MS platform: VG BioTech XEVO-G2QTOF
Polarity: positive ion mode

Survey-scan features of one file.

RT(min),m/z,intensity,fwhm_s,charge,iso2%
7.52,199.171,2.5e2,1,-,-
7.52,128.951,2.4e2,7,-,-
7.52,149.929,1.7e2,2,-,-
7.53,90.508,3.2e2,2,-,-
7.53,131.532,1.7e2,3,-,-
7.53,165.984,1.4e2,1,-,-
7.53,130.970,1.3e2,2,-,-
7.53,279.232,1.3e2,1,-,-
7.54,140.996,1.9e2,1,-,-
7.54,130.011,2.4e2,1,-,-
7.54,251.196,1.9e2,2,-,-
7.55,580.329,1.6e2,4,-,-
7.55,154.992,1.3e2,3,-,-
7.55,179.144,1.2e2,2,-,-
7.56,163.039,2.6e2,5,-,-
7.56,190.960,1.5e2,2,-,-
7.56,153.128,2.1e2,2,-,-
7.56,158.986,1.3e2,3,-,-
7.56,185.157,1.2e2,1,-,-
7.56,147.931,2.9e2,3,-,-
7.56,253.216,1.7e2,4,-,-
7.56,163.148,1.2e2,2,-,-
7.57,113.017,2.7e2,2,-,-
7.57,269.216,1.3e2,2,-,-
7.57,106.088,1.3e2,1,-,-
7.57,251.200,2.3e2,6,-,-
7.58,185.150,1.3e2,1,-,-
7.58,188.957,2.0e2,6,-,-
7.58,94.044,1.3e2,2,-,-
7.58,130.049,1.3e2,2,-,-
7.59,130.963,2.6e2,4,-,-
7.59,153.125,1.4e2,2,-,-
7.59,165.986,1.3e2,4,-,-
7.59,131.536,1.2e2,4,-,-
7.60,130.008,2.0e2,3,-,-
7.60,112.518,2.0e2,6,-,-
7.60,140.993,1.7e2,5,-,-
7.60,167.143,1.6e2,4,-,-
7.60,91.506,2.2e2,2,-,-
7.60,163.151,1.3e2,1,-,-
7.61,197.159,1.2e2,3,-,-
7.61,171.144,2.0e2,3,-,-
7.61,242.288,1.5e2,3,-,-
7.64,433.334,2.1e2,1,-,-
7.64,156.989,1.8e2,8,-,-
7.64,130.010,1.6e2,3,-,-
7.64,187.110,1.2e2,2,-,-
7.65,186.979,3.1e2,3,-,-
7.65,169.975,2.6e2,1,-,-
7.65,149.929,1.6e2,4,-,-
7.65,171.150,1.3e2,2,-,-
7.65,160.100,2.5e2,1,-,-
7.65,141.984,2.0e2,5,-,-
7.65,210.063,1.8e2,2,-,-
7.65,102.033,1.4e2,1,-,-
7.65,131.532,1.3e2,3,-,-
7.66,130.004,1.5e2,1,-,-
7.66,83.060,1.2e2,2,-,-
7.67,185.156,1.8e2,3,-,-
7.67,169.973,1.4e2,4,-,-
7.67,251.202,2.5e2,1,-,-
7.68,91.504,1.7e2,3,-,-
7.68,131.534,1.6e2,1,-,-
7.68,209.059,4.2e2,1,-,-
7.68,163.038,2.7e2,3,-,-
7.68,186.956,1.8e2,4,-,-
7.68,140.999,1.3e2,2,-,-
7.69,130.966,1.9e2,4,-,-
7.69,269.212,1.8e2,4,-,-
7.69,130.009,1.6e2,2,-,-
7.70,169.982,1.4e2,3,-,-
7.70,110.017,2.2e2,3,-,-
7.70,251.141,1.5e2,2,-,-
7.70,251.205,1.3e2,2,-,-
7.71,494.192,1.8e2,3,-,-
7.71,190.957,1.8e2,3,-,-
7.71,213.182,1.5e2,7,-,-
7.72,305.075,2.5e2,2,-,-
7.72,324.087,2.2e2,5,-,-
7.73,1021.366,4.1e2,2,1,-
7.73,326.589,2.4e2,5,-,-
7.73,529.224,2.2e2,3,-,-
7.74,494.186,3.3e2,3,-,-
7.74,111.520,2.9e2,4,-,-
7.74,316.102,2.3e2,4,-,-
7.74,195.988,1.4e2,4,-,-
7.74,1059.344,1.4e2,3,-,-
7.75,308.115,1.9e2,5,-,-
7.75,281.252,1.6e2,5,-,-
7.75,326.580,1.4e2,3,-,-
7.75,197.157,1.4e2,4,-,-
7.75,305.571,3.7e2,4,-,-
7.75,304.570,3.5e2,4,-,-
7.75,514.213,2.8e2,4,-,-
7.75,188.958,2.3e2,7,-,-
7.75,195.997,1.8e2,4,-,-
7.75,346.098,1.3e2,5,-,-
7.75,165.982,1.2e2,6,-,-
7.76,199.986,1.2e2,4,-,-
7.79,90.507,4.1e2,3,-,-
